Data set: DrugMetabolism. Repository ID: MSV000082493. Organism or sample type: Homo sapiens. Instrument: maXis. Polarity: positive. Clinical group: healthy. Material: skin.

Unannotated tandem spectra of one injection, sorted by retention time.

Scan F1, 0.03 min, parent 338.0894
<peaks>
215.024, 755
224.983, 999
244.954, 799
268.967, 732
</peaks>

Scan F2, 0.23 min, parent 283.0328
<peaks>
85.024, 32
106.045, 29
127.037, 46
147.037, 57
156.041, 30
156.074, 35
161.031, 30
162.040, 30
174.042, 64
183.048, 306
184.049, 46
185.029, 56
192.055, 999
193.059, 127
200.041, 30
201.060, 47
221.046, 52
272.064, 37
</peaks>

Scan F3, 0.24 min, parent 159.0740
<peaks>
85.021, 39
99.035, 53
102.049, 181
103.055, 39
112.025, 55
112.071, 128
113.067, 782
114.053, 144
115.050, 46
115.083, 169
116.068, 48
119.017, 43
121.026, 48
138.013, 46
140.030, 82
141.051, 67
157.085, 55
159.073, 999
</peaks>

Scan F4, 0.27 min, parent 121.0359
<peaks>
102.052, 117
121.036, 999
</peaks>

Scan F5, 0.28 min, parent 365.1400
<peaks>
85.019, 28
154.084, 26
157.005, 45
172.064, 30
184.034, 27
187.057, 63
203.049, 90
206.043, 28
208.982, 25
246.005, 32
263.068, 25
307.007, 25
310.994, 31
317.094, 29
336.936, 30
347.106, 26
363.091, 32
365.135, 999
</peaks>

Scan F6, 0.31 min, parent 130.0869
<peaks>
84.038, 973
84.081, 49
85.034, 43
92.011, 128
110.020, 73
111.073, 53
112.081, 582
113.086, 66
120.024, 68
126.990, 49
127.011, 68
128.022, 43
130.090, 999
</peaks>

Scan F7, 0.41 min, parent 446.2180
<peaks>
86.090, 187
132.099, 999
133.102, 169
134.043, 62
136.024, 32
152.052, 35
171.029, 35
172.070, 35
189.029, 49
249.161, 35
268.048, 34
301.106, 34
331.046, 32
336.967, 45
337.104, 72
338.114, 34
403.039, 38
412.122, 41
</peaks>

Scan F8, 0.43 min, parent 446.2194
<peaks>
86.093, 271
106.047, 81
132.099, 999
133.101, 226
149.059, 309
155.900, 84
230.068, 84
233.068, 81
252.087, 87
301.090, 84
337.089, 132
338.108, 151
348.047, 103
354.003, 87
384.073, 87
392.043, 90
399.087, 84
444.167, 106
</peaks>

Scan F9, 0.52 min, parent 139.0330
<peaks>
97.025, 60
97.062, 57
105.028, 52
114.020, 76
120.038, 63
133.065, 54
139.034, 999
</peaks>

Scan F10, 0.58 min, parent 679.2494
<peaks>
276.975, 50
314.950, 46
329.025, 50
337.106, 660
363.210, 52
365.137, 999
366.137, 153
367.149, 79
368.038, 50
411.289, 63
439.107, 61
482.002, 52
491.485, 52
515.018, 59
518.566, 48
573.056, 59
602.651, 61
622.027, 73
</peaks>

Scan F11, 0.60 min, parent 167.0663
<peaks>
84.936, 68
93.061, 49
105.030, 88
107.045, 63
120.077, 999
121.083, 360
123.045, 54
125.985, 203
131.049, 68
133.031, 71
143.992, 80
163.025, 117
167.063, 225
</peaks>

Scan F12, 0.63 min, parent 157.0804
<peaks>
95.049, 69
100.987, 50
111.036, 77
113.057, 80
124.035, 93
124.999, 48
132.976, 48
134.149, 50
139.077, 48
142.984, 90
147.038, 74
157.081, 999
</peaks>
